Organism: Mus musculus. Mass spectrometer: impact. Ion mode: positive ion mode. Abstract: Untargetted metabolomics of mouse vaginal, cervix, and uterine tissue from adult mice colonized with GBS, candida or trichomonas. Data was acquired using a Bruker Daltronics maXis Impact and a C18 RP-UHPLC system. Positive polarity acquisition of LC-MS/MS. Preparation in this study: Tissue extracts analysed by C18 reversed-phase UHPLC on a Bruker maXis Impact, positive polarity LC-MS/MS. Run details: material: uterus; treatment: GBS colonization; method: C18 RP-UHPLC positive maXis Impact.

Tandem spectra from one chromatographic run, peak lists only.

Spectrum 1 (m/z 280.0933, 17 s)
80.952 5; 86.099 6;
98.924 5; 104.107 5;
164.932 100; 180.909 5;
186.916 12; 190.962 4;
204.922 5; 221.018 32;
236.944 5

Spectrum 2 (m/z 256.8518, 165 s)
102.091 29; 123.117 20;
145.051 21; 158.928 13;
202.110 13; 212.919 13;
216.942 12; 230.931 10;
234.952 100; 235.950 11;
236.949 19; 248.943 17;
252.957 23; 253.961 12

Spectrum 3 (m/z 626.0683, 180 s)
129.103 3; 540.007 3;
541.009 8; 559.020 3;
622.027 12; 623.032 100;
624.034 18

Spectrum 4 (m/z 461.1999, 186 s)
129.105 4; 459.184 34;
461.201 100

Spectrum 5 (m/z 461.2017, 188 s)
102.093 6; 129.102 6;
359.247 4; 359.876 6;
361.883 5; 380.868 4;
428.851 8; 458.329 4;
459.184 25; 461.202 100

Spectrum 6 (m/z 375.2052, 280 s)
134.059 4; 135.065 6;
290.898 4; 308.909 4;
312.912 6; 331.210 6;
354.888 8; 373.190 12;
375.206 100

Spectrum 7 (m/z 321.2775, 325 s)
127.076 12; 209.153 100;
210.152 11; 232.937 9;
269.923 4; 290.896 7;
296.916 4; 321.276 9

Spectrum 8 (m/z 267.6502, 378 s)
86.097 25; 104.109 23;
118.922 19; 125.000 66;
136.932 45; 154.943 47;
162.949 17; 172.953 55;
180.959 27; 184.075 100;
190.964 41; 198.969 28;
216.979 34; 240.100 23

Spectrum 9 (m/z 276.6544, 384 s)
104.107 61; 112.992 22;
125.001 22; 131.001 20;
136.932 14; 149.014 24;
154.942 27; 172.953 17;
184.075 100; 190.965 21;
198.970 31; 210.971 14;
216.982 27; 228.980 18

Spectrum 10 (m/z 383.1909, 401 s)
97.967 12; 123.013 7;
187.031 8; 209.049 13;
227.061 19; 283.268 12;
308.294 12; 309.301 7;
341.204 7; 343.211 16;
361.223 17; 365.180 100;
366.182 25; 383.191 61

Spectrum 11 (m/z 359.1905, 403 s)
110.977 4; 115.979 5;
128.985 4; 146.998 7;
183.033 4; 201.043 5;
236.075 5; 247.065 9;
254.083 7; 265.078 8;
266.083 4; 341.181 100;
342.183 15; 359.190 98

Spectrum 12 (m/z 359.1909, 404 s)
111.985 5; 146.999 6;
201.043 8; 214.054 5;
236.064 5; 247.064 10;
254.083 10; 265.076 5;
267.090 6; 296.242 5;
341.180 92; 342.185 17;
343.193 11; 359.191 100

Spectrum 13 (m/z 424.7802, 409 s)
86.098 21; 125.000 14;
163.017 20; 184.073 15;
216.975 10; 288.068 12;
337.207 28; 343.194 100;
344.199 20; 355.216 9;
361.209 37; 367.200 10;
371.228 20; 385.209 10

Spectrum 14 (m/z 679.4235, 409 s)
184.075 28; 341.181 36;
342.186 8; 359.190 100;
360.193 24; 361.198 5;
377.201 53; 378.206 15;
385.207 3; 639.281 9

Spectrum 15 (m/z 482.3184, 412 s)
283.265 100; 284.268 22;
341.306 20; 342.310 5;
482.316 4

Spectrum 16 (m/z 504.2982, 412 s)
102.093 10; 283.264 100;
284.268 24; 341.307 7;
380.315 7; 504.298 24

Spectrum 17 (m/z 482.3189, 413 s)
244.087 4; 283.265 100;
284.268 21; 285.274 4;
339.289 4; 341.307 24;
342.312 7; 482.320 4

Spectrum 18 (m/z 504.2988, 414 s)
102.091 9; 184.075 8;
283.264 100; 284.269 22;
341.305 10; 380.317 5;
504.299 23

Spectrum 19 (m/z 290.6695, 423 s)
104.108 42; 112.992 24;
125.002 29; 131.002 20;
136.930 18; 139.033 19;
149.015 22; 172.954 22;
180.958 30; 184.074 100;
190.966 23; 198.971 24;
216.980 42; 228.981 20

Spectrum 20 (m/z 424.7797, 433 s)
86.096 9; 125.002 10;
163.018 19; 184.074 14;
216.979 9; 331.213 7;
343.196 100; 344.201 17;
345.208 7; 359.247 6;
361.206 45; 362.209 14;
371.227 20; 389.238 7

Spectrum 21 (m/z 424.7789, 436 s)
86.097 18; 125.000 13;
163.017 20; 184.074 15;
331.216 11; 337.211 7;
343.196 100; 344.197 18;
361.206 37; 362.208 11;
371.226 20; 372.231 6;
389.236 10; 419.255 6

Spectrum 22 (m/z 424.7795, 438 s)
86.097 15; 125.002 13;
163.016 29; 181.027 8;
184.075 23; 331.217 8;
343.197 100; 344.197 29;
345.207 9; 359.247 7;
361.207 57; 362.210 10;
371.227 23; 389.244 8

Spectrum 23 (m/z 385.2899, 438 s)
136.930 6; 154.941 8;
163.016 14; 180.960 7;
184.071 14; 216.977 7;
264.268 8; 283.263 11;
295.202 9; 313.203 24;
314.206 8; 331.216 52;
376.272 8; 385.293 100

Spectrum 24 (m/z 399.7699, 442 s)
86.096 17; 125.000 12;
163.017 22; 181.028 8;
184.075 15; 198.970 11;
311.296 11; 313.205 26;
321.212 15; 331.216 47;
337.207 44; 339.222 100;
340.228 21; 357.232 51

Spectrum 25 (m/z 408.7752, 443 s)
86.098 14; 125.000 24;
163.017 22; 180.956 10;
184.074 22; 216.977 18;
258.043 10; 264.270 15;
295.196 15; 313.206 48;
331.215 100; 332.220 16;
337.206 14; 349.224 12

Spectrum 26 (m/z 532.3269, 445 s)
102.091 12; 142.083 4;
184.073 6; 311.296 100;
312.299 21; 313.302 3;
408.343 10; 461.263 5;
532.326 34

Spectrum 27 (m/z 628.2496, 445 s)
184.074 15; 311.295 100;
312.300 21; 341.241 10;
359.246 17; 424.310 6;
442.327 5; 504.264 52;
505.270 9; 506.269 7;
522.278 9; 532.325 19;
625.042 8; 628.251 17

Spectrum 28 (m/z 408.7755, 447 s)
86.098 24; 163.017 30;
180.958 13; 184.073 28;
198.970 14; 216.980 20;
264.271 16; 313.206 66;
331.216 100; 332.223 21;
337.205 23; 345.211 15;
362.264 13; 363.221 10

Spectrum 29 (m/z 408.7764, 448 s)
86.096 12; 125.000 18;
163.017 14; 180.959 17;
184.074 22; 198.971 14;
216.980 15; 264.270 8;
313.209 52; 331.215 100;
332.221 26; 337.206 15;
349.223 11; 371.268 9

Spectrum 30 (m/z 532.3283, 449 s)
102.092 10; 311.296 100;
312.299 24; 408.346 6;
532.328 32

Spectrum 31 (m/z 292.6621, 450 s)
109.991 15; 128.041 6;
132.033 5; 144.035 6;
146.011 9; 146.049 18;
156.034 21; 158.051 33;
162.044 7; 164.062 20;
174.045 45; 176.061 100;
192.056 35; 194.072 47

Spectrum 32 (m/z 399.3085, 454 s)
86.097 3; 125.001 3;
163.016 2; 184.076 2;
313.209 3; 319.195 2;
321.210 4; 331.216 7;
337.207 3; 339.222 16;
340.226 2; 357.229 5;
358.233 1; 399.308 100

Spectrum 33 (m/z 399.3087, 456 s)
86.097 8; 125.001 7;
163.017 11; 175.017 4;
184.075 6; 311.293 3;
313.206 8; 321.211 8;
331.216 18; 337.206 12;
339.220 35; 340.224 7;
357.230 15; 399.308 100

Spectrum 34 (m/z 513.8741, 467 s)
163.015 9; 184.075 12;
295.197 7; 313.205 37;
314.211 6; 331.216 87;
332.220 16; 376.279 16;
376.778 6; 385.283 16;
394.285 8; 419.250 11;
478.329 100; 479.332 22

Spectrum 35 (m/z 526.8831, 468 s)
86.097 11; 163.015 8;
184.076 14; 313.204 9;
321.213 14; 331.214 27;
337.205 14; 339.221 84;
340.225 24; 357.232 38;
358.236 10; 478.329 100;
479.330 27; 504.344 23

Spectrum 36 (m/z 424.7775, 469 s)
86.097 18; 125.000 9;
163.016 20; 184.073 10;
216.979 9; 331.218 10;
343.194 100; 344.198 22;
345.204 5; 361.202 38;
362.208 8; 371.225 20;
372.224 7; 389.231 7

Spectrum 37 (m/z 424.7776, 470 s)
86.097 20; 125.000 16;
163.015 27; 184.074 13;
216.979 7; 331.218 9;
343.193 100; 344.197 24;
359.242 10; 361.204 39;
362.210 7; 371.226 21;
385.283 6; 389.237 7

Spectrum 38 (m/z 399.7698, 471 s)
86.097 16; 125.001 16;
163.016 23; 184.074 16;
198.968 6; 313.201 16;
321.210 12; 331.216 55;
337.203 15; 339.219 100;
340.226 22; 357.232 39;
358.239 10; 398.247 18

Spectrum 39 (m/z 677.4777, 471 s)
184.074 100; 185.078 9;
478.324 4; 677.479 57

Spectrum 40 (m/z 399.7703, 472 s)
86.096 25; 125.000 16;
163.015 25; 184.074 22;
216.979 14; 313.205 34;
321.209 23; 331.215 40;
332.222 10; 337.203 24;
339.221 100; 340.223 21;
357.232 58; 358.237 14

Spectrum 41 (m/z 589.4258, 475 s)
184.075 8; 311.294 8;
343.196 5; 361.207 3;
367.194 6; 371.220 3;
385.203 2; 478.329 9;
479.342 3; 506.361 11;
507.370 2; 554.370 3;
587.361 2; 589.426 100

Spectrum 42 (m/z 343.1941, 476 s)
105.001 5; 123.012 3;
141.024 4; 173.051 3;
184.073 10; 201.047 4;
211.064 6; 219.057 4;
229.073 5; 264.271 4;
343.196 100

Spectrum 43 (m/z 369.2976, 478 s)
184.073 5; 198.969 4;
216.980 5; 258.042 3;
264.270 6; 311.295 26;
312.298 6; 339.211 2;
341.200 3; 369.298 100

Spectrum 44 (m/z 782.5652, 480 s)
86.097 7; 146.982 71;
164.994 4; 184.074 100;
185.077 6; 577.517 22;
578.520 9; 599.500 33;
600.504 14; 721.475 4;
723.492 39; 724.495 19;
780.546 5; 782.565 69

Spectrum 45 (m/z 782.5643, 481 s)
86.097 5; 146.982 55;
164.993 4; 184.074 100;
185.077 6; 577.516 17;
578.520 7; 599.500 28;
600.503 12; 723.491 33;
724.494 16; 780.547 4;
782.564 58

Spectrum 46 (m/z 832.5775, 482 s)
86.097 4; 146.982 20;
184.074 100; 185.077 5;
627.534 6; 628.536 3;
649.513 26; 650.516 12;
651.526 4; 773.506 23;
774.508 12; 832.580 38

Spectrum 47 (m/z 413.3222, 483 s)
86.096 2; 125.002 3;
132.105 2; 181.027 2;
184.074 6; 311.293 13;
312.299 5; 319.196 2;
337.204 8; 339.219 2;
343.193 4; 363.219 3;
371.261 2; 413.324 100

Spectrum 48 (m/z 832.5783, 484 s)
86.097 5; 146.982 25;
184.074 100; 185.077 5;
341.305 4; 627.531 6;
628.534 4; 649.514 31;
650.516 15; 651.521 5;
773.506 28; 774.508 14;
775.511 4; 832.578 46

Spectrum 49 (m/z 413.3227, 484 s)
163.013 3; 184.075 3;
311.294 16; 312.292 5;
337.206 12; 343.200 3;
371.264 3; 413.323 100

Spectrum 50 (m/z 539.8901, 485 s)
86.097 9; 313.202 12;
321.210 14; 331.218 26;
337.203 8; 339.220 94;
340.224 17; 357.231 56;
478.328 100; 479.331 27;
480.338 8; 497.280 15;
504.343 23; 505.346 11

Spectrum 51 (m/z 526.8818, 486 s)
184.073 8; 295.195 12;
313.203 25; 331.216 85;
332.219 15; 335.211 6;
349.223 15; 376.274 10;
385.280 13; 385.786 10;
419.253 10; 478.328 100;
479.334 26; 480.332 10

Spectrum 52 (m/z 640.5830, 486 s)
255.233 33; 256.236 4;
283.263 100; 284.267 21;
311.295 32; 312.300 8;
637.378 4; 638.378 4;
640.584 33

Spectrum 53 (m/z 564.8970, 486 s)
104.107 7; 184.075 15;
343.194 95; 344.197 25;
361.201 46; 362.210 10;
368.354 9; 371.226 14;
389.234 9; 426.318 9;
447.282 8; 478.329 22;
506.359 100; 507.361 26

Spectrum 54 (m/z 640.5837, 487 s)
255.232 35; 256.234 6;
283.263 100; 284.268 20;
311.292 30; 312.295 8;
637.373 4; 640.586 38

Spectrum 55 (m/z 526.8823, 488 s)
125.000 12; 163.016 9;
184.073 13; 295.192 9;
313.205 39; 314.212 11;
331.217 95; 332.221 23;
349.225 8; 376.278 7;
385.789 6; 419.249 7;
478.325 100; 479.331 22

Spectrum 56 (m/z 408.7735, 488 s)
86.098 15; 125.000 9;
163.014 18; 180.955 12;
184.073 30; 216.978 8;
311.296 15; 313.205 55;
314.209 11; 331.215 100;
332.218 22; 337.206 44;
339.223 9; 349.224 13

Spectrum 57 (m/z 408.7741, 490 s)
86.096 15; 125.000 15;
163.016 23; 181.024 7;
184.075 13; 216.978 8;
264.269 9; 295.193 12;
311.292 8; 313.206 44;
331.216 100; 332.218 19;
337.205 20; 349.227 7

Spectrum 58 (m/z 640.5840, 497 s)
255.232 27; 256.233 6;
283.263 100; 284.267 19;
285.270 3; 311.294 27;
312.295 5; 640.584 32

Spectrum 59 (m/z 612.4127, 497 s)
184.073 4; 255.227 2;
283.261 4; 284.266 2;
478.339 2; 612.411 100

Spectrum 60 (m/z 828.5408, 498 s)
86.097 10; 146.982 48;
184.074 100; 185.077 7;
627.530 12; 645.483 12;
646.484 6; 649.512 61;
650.515 19; 769.476 10;
770.478 7; 773.505 49;
774.511 17; 828.544 17

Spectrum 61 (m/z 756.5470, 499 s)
146.982 19; 184.073 100;
185.077 3; 551.501 7;
573.482 8; 697.474 10;
698.477 4; 756.547 18

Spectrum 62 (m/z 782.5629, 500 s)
86.097 10; 146.982 88;
164.993 8; 184.073 100;
185.077 5; 467.251 4;
577.517 28; 578.520 12;
599.497 47; 600.502 19;
723.489 53; 724.493 23;
725.496 5; 782.563 90

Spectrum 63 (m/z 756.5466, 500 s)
146.982 11; 184.073 100;
185.077 4; 551.500 4;
573.483 5; 697.474 6;
756.546 10

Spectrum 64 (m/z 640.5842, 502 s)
255.232 32; 256.235 7;
283.263 100; 284.266 24;
311.294 32; 312.297 7;
640.582 39

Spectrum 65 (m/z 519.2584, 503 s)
184.075 5; 264.269 4;
332.209 2; 362.260 3;
362.762 4; 371.264 12;
371.763 4; 380.271 7;
436.208 2; 479.335 3;
516.389 12; 517.389 3;
519.258 100

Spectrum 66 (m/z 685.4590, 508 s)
184.072 5; 317.205 4;
331.219 3; 335.220 4;
339.220 7; 340.225 2;
357.231 3; 391.246 5;
399.768 2; 478.327 10;
479.329 2; 504.339 3;
683.439 4; 685.459 100

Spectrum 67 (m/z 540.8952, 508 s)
86.095 8; 313.200 12;
321.207 21; 331.216 26;
339.220 95; 340.224 12;
357.229 43; 358.234 12;
419.250 13; 478.326 100;
479.331 23; 497.282 10;
504.344 33; 505.344 14

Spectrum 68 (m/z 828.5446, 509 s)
86.097 14; 146.982 90;
184.073 86; 623.499 8;
627.529 19; 645.482 31;
646.486 18; 649.513 100;
650.516 35; 769.471 29;
770.477 16; 773.503 83;
774.506 28; 828.543 42

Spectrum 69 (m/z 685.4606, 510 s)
184.073 4; 317.206 3;
331.217 2; 333.203 2;
335.218 4; 339.217 5;
357.230 3; 373.248 2;
391.246 3; 400.277 2;
478.327 8; 479.327 2;
683.441 4; 685.460 100

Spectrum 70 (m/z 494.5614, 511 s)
184.072 4; 492.550 6;
494.563 100

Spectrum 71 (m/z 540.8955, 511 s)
86.097 9; 184.075 7;
313.204 10; 321.212 15;
331.214 28; 332.224 9;
339.219 82; 340.224 22;
357.230 34; 478.326 100;
479.331 29; 480.334 9;
504.342 32; 505.344 9

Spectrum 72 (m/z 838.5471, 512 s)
146.982 7; 184.073 100;
185.076 5; 651.522 6;
653.470 6; 655.485 18;
656.488 8; 777.465 8;
779.477 14; 780.486 7;
835.585 5; 836.538 7;
836.609 6; 838.552 18

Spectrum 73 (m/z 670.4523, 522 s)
184.074 5; 283.261 9;
284.265 7; 309.278 13;
310.283 5; 311.287 2;
667.443 4; 667.604 4;
668.413 2; 668.456 2;
668.594 3; 670.450 100

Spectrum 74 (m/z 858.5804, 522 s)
146.982 10; 184.073 100;
185.076 6; 675.527 5;
797.495 4; 799.513 6;
800.520 5; 801.465 3;
803.475 4; 855.554 6;
856.561 8; 858.585 20

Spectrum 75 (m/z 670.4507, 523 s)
175.131 2; 184.076 2;
283.260 8; 284.265 4;
309.278 6; 310.279 4;
389.244 1; 505.330 2;
563.375 2; 667.335 1;
667.418 5; 667.601 4;
668.609 1; 670.450 100

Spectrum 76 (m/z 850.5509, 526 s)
146.982 32; 184.073 100;
185.077 9; 577.512 9;
599.496 19; 665.505 7;
671.497 12; 723.485 26;
724.494 11; 782.562 81;
783.565 46; 784.560 11;
789.497 8; 848.557 9

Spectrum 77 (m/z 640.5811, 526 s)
255.231 31; 256.235 7;
283.262 100; 284.266 20;
311.293 30; 312.296 6;
640.581 34

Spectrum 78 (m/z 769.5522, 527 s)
86.096 4; 146.981 10;
184.073 100; 185.074 4;
627.525 3; 707.483 3;
756.543 5; 766.011 10;
766.516 9; 766.558 6;
767.570 3

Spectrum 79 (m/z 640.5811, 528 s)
255.231 30; 256.235 6;
283.262 100; 284.265 21;
311.293 32; 312.297 7;
640.582 29

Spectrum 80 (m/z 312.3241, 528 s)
71.047 3; 88.076 14;
310.309 3; 312.325 100

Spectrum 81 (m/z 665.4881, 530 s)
184.072 3; 283.260 25;
284.266 3; 309.276 22;
310.281 4; 311.294 5;
313.265 2; 353.228 9;
409.250 6; 507.359 2;
663.472 6; 665.490 100

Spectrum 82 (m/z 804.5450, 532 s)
86.096 3; 146.981 20;
184.073 100; 185.076 4;
599.497 4; 621.478 14;
622.483 6; 625.510 6;
745.470 10; 746.473 7;
749.503 6; 804.542 16

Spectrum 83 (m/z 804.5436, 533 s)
86.097 4; 146.982 23;
184.073 100; 185.076 5;
599.495 5; 603.529 3;
621.479 19; 622.484 8;
625.510 5; 745.469 14;
746.476 7; 749.500 5;
804.542 22

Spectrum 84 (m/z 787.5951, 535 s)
146.981 10; 184.073 100;
185.076 8; 600.498 4;
601.501 4; 724.492 3;
725.492 5; 783.563 4;
784.564 12; 787.597 4

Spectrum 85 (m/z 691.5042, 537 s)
184.073 4; 309.276 6;
310.279 2; 311.296 2;
353.227 4; 354.235 2;
409.252 3; 410.257 2;
563.380 2; 621.405 1;
688.476 7; 688.772 1;
689.484 13; 691.504 100

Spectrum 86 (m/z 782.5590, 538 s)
86.096 6; 146.981 45;
164.992 3; 184.073 100;
185.075 5; 577.513 16;
578.517 7; 599.495 25;
600.498 11; 723.485 28;
724.489 13; 782.559 52

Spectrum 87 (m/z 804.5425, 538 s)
86.096 13; 146.981 73;
184.073 77; 599.496 21;
600.502 8; 621.479 90;
622.482 40; 623.485 9;
625.510 12; 745.468 69;
746.474 38; 747.475 8;
749.500 12; 804.542 100

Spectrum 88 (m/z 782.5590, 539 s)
86.096 4; 146.981 33;
184.073 100; 185.076 5;
577.513 11; 578.517 5;
599.495 17; 600.499 7;
723.486 18; 724.490 9;
782.559 38

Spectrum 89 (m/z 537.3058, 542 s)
478.320 4; 537.305 100

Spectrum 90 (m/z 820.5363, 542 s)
86.096 7; 146.981 17;
184.073 100; 185.075 7;
637.473 33; 638.477 13;
639.488 20; 640.488 7;
761.464 27; 762.467 14;
763.478 15; 804.542 6;
818.582 8; 820.536 26

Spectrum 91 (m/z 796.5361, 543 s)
86.095 5; 146.981 18;
184.072 100; 185.076 5;
611.459 6; 613.473 17;
614.476 7; 737.461 15;
738.465 5; 780.544 5;
782.560 10; 794.526 10;
795.027 7; 796.537 16
